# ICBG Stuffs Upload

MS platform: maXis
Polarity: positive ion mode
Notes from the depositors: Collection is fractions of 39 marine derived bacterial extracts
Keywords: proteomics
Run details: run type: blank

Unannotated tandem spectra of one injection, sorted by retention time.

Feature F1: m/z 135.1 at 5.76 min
116.9 [100], 118.7 [36], 120.1 [62], 134.9 [43]

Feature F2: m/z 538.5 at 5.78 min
176.0 [34], 223.9 [34], 226.5 [34], 235.1 [38], 257.0 [40], 321.5 [39], 321.9 [52], 328.4 [44], 336.0 [36], 339.5 [100], 341.2 [36], 348.5 [66], 362.9 [42], 378.0 [42], 395.5 [45], 433.9 [61], 442.5 [35], 451.5 [38]

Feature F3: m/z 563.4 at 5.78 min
133.1 [21], 184.1 [16], 253.1 [17], 294.9 [17], 301.0 [21], 319.2 [14], 392.8 [16], 403.1 [17], 403.9 [15], 408.9 [24], 427.3 [24], 462.9 [16], 467.9 [22], 518.9 [16], 529.4 [20], 541.2 [18], 556.6 [17], 563.4 [100]

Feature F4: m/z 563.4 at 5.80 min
108.4 [23], 196.0 [20], 200.0 [26], 230.9 [20], 233.2 [21], 254.0 [23], 302.9 [24], 336.1 [20], 362.9 [26], 370.9 [26], 384.1 [23], 415.3 [29], 428.9 [23], 446.9 [20], 486.2 [20], 540.1 [24], 563.4 [100], 563.4 [20]

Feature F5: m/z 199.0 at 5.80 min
46.6 [39], 49.0 [29], 60.0 [31], 62.8 [34], 107.0 [35], 109.1 [30], 115.8 [39], 121.0 [33], 122.9 [47], 133.1 [31], 138.9 [71], 140.0 [35], 157.0 [56], 157.0 [40], 158.0 [37], 159.0 [67], 175.0 [100], 177.0 [53]

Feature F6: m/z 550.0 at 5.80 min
67.9 [98], 76.8 [88], 95.0 [100], 114.0 [75], 116.0 [81], 139.0 [82], 145.0 [79], 229.9 [84], 298.3 [82], 326.4 [95], 339.5 [77], 351.2 [79], 369.0 [77], 375.5 [82], 417.1 [77], 423.8 [77], 472.9 [81], 519.8 [100]

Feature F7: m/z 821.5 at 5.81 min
245.9 [86], 263.9 [61], 449.9 [59], 468.0 [86], 470.8 [56], 504.7 [56], 555.7 [100], 578.0 [69], 581.9 [78], 582.0 [61], 604.8 [92], 674.0 [75], 690.7 [59], 693.9 [76], 702.0 [61], 711.9 [73], 722.8 [78], 725.4 [63]

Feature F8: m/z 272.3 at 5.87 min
64.2 [56], 96.8 [47], 97.1 [48], 101.2 [53], 111.0 [100], 115.8 [54], 122.8 [45], 131.0 [46], 134.0 [55], 147.0 [48], 147.0 [50], 185.1 [48], 187.1 [47], 201.1 [100], 227.0 [49], 237.1 [49], 241.1 [47], 272.3 [52]

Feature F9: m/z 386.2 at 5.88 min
116.9 [44], 149.0 [56], 158.9 [52], 159.0 [50], 183.1 [91], 187.1 [46], 201.1 [60], 203.1 [48], 219.1 [78], 237.1 [100], 237.1 [66], 241.9 [66], 286.9 [51], 299.9 [54], 333.2 [89], 348.8 [49], 361.0 [47], 364.9 [49]

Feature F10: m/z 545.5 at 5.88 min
95.0 [100], 166.0 [60], 171.0 [53], 208.5 [57], 246.8 [62], 249.0 [54], 309.3 [54], 312.6 [55], 321.9 [67], 323.1 [56], 332.5 [69], 338.5 [62], 339.0 [56], 346.9 [53], 349.0 [60], 368.5 [61], 454.9 [75], 462.3 [57]

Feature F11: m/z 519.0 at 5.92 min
107.0 [88], 178.0 [76], 197.1 [75], 255.0 [71], 302.5 [100], 318.0 [69], 320.9 [71], 329.5 [88], 329.5 [79], 330.5 [68], 339.9 [66], 348.5 [94], 367.6 [84], 376.5 [75], 395.5 [76], 397.0 [79], 397.9 [69], 451.5 [81]

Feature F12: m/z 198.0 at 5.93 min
54.6 [47], 121.0 [62], 134.0 [50], 138.9 [100], 139.0 [54], 139.6 [52], 140.0 [52], 141.0 [55], 152.9 [46], 155.5 [40], 157.0 [71], 159.0 [38], 173.9 [37], 175.0 [97], 176.0 [41], 177.0 [51], 178.0 [56], 181.0 [39]
